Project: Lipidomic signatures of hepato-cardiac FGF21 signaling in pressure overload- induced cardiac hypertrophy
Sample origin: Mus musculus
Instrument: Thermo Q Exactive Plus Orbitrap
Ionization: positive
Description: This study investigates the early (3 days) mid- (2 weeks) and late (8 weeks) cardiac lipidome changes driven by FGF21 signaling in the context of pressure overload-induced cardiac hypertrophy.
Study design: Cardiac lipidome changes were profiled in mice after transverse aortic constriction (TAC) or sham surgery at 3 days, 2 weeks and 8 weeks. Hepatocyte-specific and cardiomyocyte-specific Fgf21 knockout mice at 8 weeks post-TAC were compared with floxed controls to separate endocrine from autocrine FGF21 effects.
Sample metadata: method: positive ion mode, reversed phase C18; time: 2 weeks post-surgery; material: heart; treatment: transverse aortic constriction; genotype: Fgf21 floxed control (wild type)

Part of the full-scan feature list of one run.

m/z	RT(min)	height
657.7843	10.26	2.2e5
891.6940	10.26	1.3e5
603.4883	10.26	1.2e5
394.3522	10.26	1.1e5
343.1534	10.26	1.1e5
1494.1813	10.26	8.8e4
1336.8533	10.26	7.8e4
378.2117	10.26	7.7e4
635.5398	10.29	1.4e6
526.2924	10.29	1.1e6
790.5739	10.29	3.3e5
392.2917	10.29	3.2e5
300.2010	10.29	1.6e5
759.5394	10.29	1.5e5
888.6465	10.29	1.4e5
194.2636	10.29	1.3e5
658.1188	10.29	1.1e5
870.6472	10.29	1.0e5
859.6876	10.29	9.4e4
201.4357	10.29	8.8e4
589.5663	10.29	8.3e4
190.0735	10.29	8.0e4
493.5890	10.29	7.2e4
863.6621	10.32	1.2e6
508.2817	10.32	8.8e5
877.6784	10.32	8.5e5
385.2729	10.32	3.0e5
195.1225	10.32	2.0e5
877.6573	10.32	1.4e5
606.6705	10.32	8.9e4
798.5407	10.34	1.2e6
552.5347	10.34	9.9e5
534.5239	10.34	6.4e5
870.6686	10.34	5.6e5
829.6785	10.34	5.5e5
1496.1416	10.34	2.7e5
764.6167	10.34	1.6e5
297.2418	10.34	9.6e4
628.7821	10.34	7.6e4
727.5480	10.34	7.1e4
606.9215	10.36	1.5e5
814.5139	10.36	1.3e5
193.1221	10.36	9.6e4
168.1017	10.36	9.0e4
540.4467	10.36	8.3e4
733.5584	10.36	7.7e4
657.4494	10.38	1.2e5
685.5603	10.40	1.1e5
818.6367	10.40	9.7e4
1263.8285	10.40	8.8e4
239.1484	10.43	2.1e5
540.5348	10.43	1.8e5
809.5624	10.43	1.3e5
183.0779	10.43	7.1e4
1087.7376	10.46	4.6e5
893.6734	10.46	2.3e5
665.5503	10.46	2.1e5
957.6735	10.46	1.4e5
212.2117	10.46	1.2e5
907.6891	10.46	1.1e5
1174.8427	10.46	8.7e4
772.6134	10.48	1.9e5
584.5611	10.48	1.3e5
778.6431	10.48	1.1e5
1109.7194	10.48	9.6e4
828.5507	10.50	6.8e5
832.5838	10.50	1.9e5
868.6535	10.50	1.3e5
743.5771	10.50	1.1e5
872.6522	10.50	9.4e4
1237.8141	10.52	2.1e5
1492.2021	10.52	8.6e4
596.6088	10.52	8.2e4
850.5322	10.53	7.3e4
582.5931	10.53	7.2e4
784.5607	10.55	8.2e4
882.6686	10.56	4.2e5
167.1540	10.58	9.3e5
846.5974	10.58	6.9e5
169.1697	10.58	6.6e5
804.6595	10.58	3.8e5
358.2581	10.58	7.4e4
686.5721	10.60	8.0e5
700.5876	10.60	2.8e5
313.2731	10.60	2.5e5
679.4696	10.60	2.3e5
742.5742	10.60	2.2e5
641.5141	10.60	1.2e5
848.6498	10.60	9.1e4
862.5725	10.60	8.8e4
663.4958	10.62	7.1e5
790.5372	10.62	1.2e5
768.5880	10.63	9.5e5
742.6352	10.63	9.6e4
857.5845	10.63	8.8e4
820.5234	10.63	7.8e4
707.5419	10.63	7.1e4
195.1225	10.65	1.7e5
793.6186	10.65	7.1e4
768.6348	10.66	1.8e5
